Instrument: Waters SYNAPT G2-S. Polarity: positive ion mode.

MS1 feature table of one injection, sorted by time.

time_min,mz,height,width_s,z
5.03,223.169,3.1e3,16,-
5.03,165.091,2.8e3,33,-
5.03,372.236,2.2e3,20,-
5.03,229.122,2.0e3,16,-
5.03,451.183,1.5e3,28,-
5.03,203.106,1.3e3,16,-
5.03,471.155,1.2e3,25,-
5.03,479.185,1.1e3,20,-
5.03,731.371,8.2e2,32,-
5.03,236.938,8.0e2,101,-
5.03,117.935,7.5e2,125,-
5.03,485.235,3.7e2,49,-
5.11,121.101,3.4e3,20,-
5.11,163.111,2.5e3,20,-
5.11,173.096,2.3e3,16,-
5.11,167.107,1.7e3,25,-
5.11,461.104,1.5e3,28,-
5.11,223.063,1.1e3,16,-
5.11,126.971,8.6e2,167,-
5.11,159.957,8.6e2,96,-
5.11,158.961,6.2e2,121,-
5.17,255.157,3.3e3,16,-
5.17,151.922,1.0e3,116,-
5.17,115.965,8.1e2,170,-
5.17,112.956,6.5e2,145,-
5.17,209.939,6.0e2,56,-
5.17,338.161,4.2e2,25,-
5.17,201.956,3.9e2,49,-
5.17,116.975,3.7e2,48,-
5.17,282.221,3.5e2,56,-
5.17,214.917,2.6e2,28,-
5.25,453.170,4.0e3,15,1
5.25,447.156,3.7e3,32,-
5.25,224.080,2.9e3,25,-
5.25,360.237,2.3e3,12,-
5.25,179.143,2.2e3,20,-
5.25,197.154,2.2e3,28,-
5.25,467.186,1.7e3,23,-
5.25,411.232,6.4e2,20,-
5.25,181.933,3.3e2,33,-
5.31,137.987,2.6e3,170,-
5.31,305.174,1.6e3,20,-
5.31,305.099,1.1e3,23,-
5.31,567.797,5.8e2,20,-
5.37,190.933,1.5e3,85,-
5.37,268.910,1.2e3,61,-
5.37,218.928,7.4e2,81,-
5.37,245.894,6.5e2,53,-
5.37,208.944,5.4e2,81,-
5.37,130.966,5.4e2,56,-
5.37,237.934,3.5e2,25,-
5.44,407.166,4.2e3,16,-
5.44,144.992,9.6e2,153,-
5.44,114.971,4.8e2,65,-
5.50,149.060,6.7e2,16,-
5.50,400.164,6.5e2,28,-
5.58,153.023,1.2e3,28,-
5.58,141.958,1.0e3,93,-
5.58,413.180,8.5e2,17,-
5.64,567.294,1.3e3,40,-
5.72,207.138,3.4e3,15,-
5.72,407.129,2.4e3,20,-
5.72,443.186,8.6e2,17,-
5.72,353.190,5.9e2,28,-
5.78,197.153,3.5e3,45,-
5.78,277.104,3.0e3,20,-
5.78,167.070,2.8e3,20,-
5.78,373.184,2.8e3,20,-
5.78,398.253,2.4e3,12,-
5.84,247.096,4.4e3,24,-
5.84,211.132,3.4e3,62,-
5.84,125.096,2.2e3,15,-
5.84,221.116,1.9e3,54,-
5.92,309.130,4.1e3,44,-
5.92,385.182,3.1e3,49,-
5.92,415.156,2.2e3,49,-
5.92,307.156,1.4e3,24,-
5.92,139.989,1.2e3,25,-
5.98,485.198,3.4e3,20,-
5.98,181.122,1.8e3,49,-
5.98,237.184,1.6e3,25,-
5.98,254.144,1.1e3,29,-
5.98,236.167,1.1e3,29,-
5.98,488.245,1.0e3,20,-
6.06,205.122,4.4e3,67,-
6.06,369.188,4.1e3,58,-
6.06,275.165,2.3e3,29,-
6.06,257.153,1.3e3,32,-
6.12,509.269,2.8e3,21,-
6.12,401.176,2.3e3,58,-
6.12,321.131,2.3e3,24,-
6.12,385.219,1.7e3,54,-
6.12,467.188,1.6e3,34,-
6.12,541.223,1.2e3,25,-
6.20,161.096,4.4e3,45,-
6.20,471.218,4.4e3,29,-
6.20,175.112,4.4e3,67,-
6.20,189.090,4.2e3,24,-
6.20,543.238,3.7e3,46,-
6.20,207.101,3.7e3,34,-
6.20,115.054,3.0e3,50,-
6.20,183.117,3.0e3,80,-
6.20,227.143,2.8e3,16,-
6.20,144.102,2.8e3,45,-
6.20,497.197,2.8e3,50,-
6.20,169.101,2.8e3,46,-
6.20,155.086,2.8e3,58,-
6.20,143.085,2.7e3,75,-
6.20,141.070,2.6e3,75,-
6.20,117.070,2.6e3,80,-
6.20,433.145,2.3e3,24,-
6.20,471.159,2.2e3,33,-
6.20,236.135,2.1e3,42,-
6.20,133.065,1.9e3,53,-
6.20,225.148,1.4e3,107,-
6.20,107.049,1.3e3,41,-
6.26,267.174,3.7e3,12,-
6.26,475.214,3.2e3,33,-
6.26,351.140,1.9e3,54,-
6.26,173.096,1.8e3,65,-
6.26,203.070,1.7e3,29,-
6.32,333.242,4.4e3,38,-
6.32,303.157,4.2e3,50,-
6.32,473.172,3.8e3,38,-
6.32,421.182,3.6e3,45,-
6.32,128.062,3.2e3,79,-
6.32,251.179,3.1e3,46,-
6.32,396.238,2.8e3,42,-
6.32,227.179,2.3e3,65,-
6.32,301.180,2.1e3,74,-
6.32,152.062,2.0e3,25,-
6.32,241.159,1.9e3,29,-
6.32,213.127,1.7e3,29,-
6.32,273.149,1.7e3,54,-
6.32,153.069,1.7e3,25,-
6.40,203.143,4.3e3,58,-
6.40,185.132,4.3e3,79,-
6.40,409.146,4.2e3,66,-
6.40,259.169,3.6e3,33,-
6.40,167.106,3.4e3,46,-
6.40,129.069,3.3e3,55,-
6.40,383.167,3.2e3,29,-
6.40,171.117,3.1e3,83,-
6.40,179.106,3.0e3,50,-
6.40,157.101,2.8e3,83,-
6.40,165.070,2.6e3,41,-
6.40,287.163,2.5e3,62,-
6.40,409.182,2.4e3,70,-
6.40,365.157,2.1e3,53,-
6.40,197.132,1.9e3,38,-
6.40,269.155,1.6e3,24,-
6.40,511.214,1.4e3,21,-
6.46,217.122,4.2e3,54,-
6.46,335.146,4.2e3,46,-
6.46,397.218,4.1e3,54,-
6.46,267.158,3.9e3,58,-
6.46,107.086,3.5e3,79,-
6.46,303.195,3.4e3,29,-
6.46,525.228,3.0e3,58,-
6.46,305.210,3.0e3,22,-
6.46,399.162,2.8e3,62,-
6.46,315.229,2.8e3,29,-
6.46,169.122,2.6e3,21,-
6.46,259.132,2.5e3,41,-
6.46,199.112,2.2e3,38,-
6.54,273.184,4.3e3,33,-
6.54,118.065,4.2e3,70,-
6.54,397.182,3.9e3,58,-
6.54,463.191,3.9e3,58,-
6.54,423.198,3.8e3,46,-
6.54,393.188,3.7e3,58,-
6.54,425.177,3.5e3,29,-
6.54,251.163,3.3e3,74,-
6.54,291.195,3.3e3,78,-
6.54,241.180,3.1e3,29,-
6.54,471.182,3.1e3,50,-
6.54,177.164,3.0e3,62,-
6.54,189.127,2.9e3,70,-
6.54,352.180,2.4e3,51,-
6.54,231.174,2.4e3,62,-
6.54,321.204,2.4e3,87,-
6.54,305.136,1.9e3,58,-
6.54,334.167,1.9e3,34,-
6.54,315.195,1.9e3,46,-
6.54,495.219,1.9e3,33,-
6.54,257.190,1.7e3,62,-
6.54,255.174,1.5e3,38,-
6.60,191.143,4.0e3,80,-
6.60,429.150,3.8e3,38,-
6.60,219.174,3.4e3,34,-
6.60,123.117,3.4e3,67,-
6.60,295.188,3.1e3,62,-
6.60,317.135,2.9e3,79,-
6.60,229.158,2.9e3,41,-
6.60,163.112,2.8e3,80,-
6.60,391.172,2.7e3,54,-
6.60,211.148,2.6e3,67,-
6.60,243.138,2.5e3,51,-
6.60,215.143,2.3e3,50,-
6.60,215.106,2.2e3,50,-
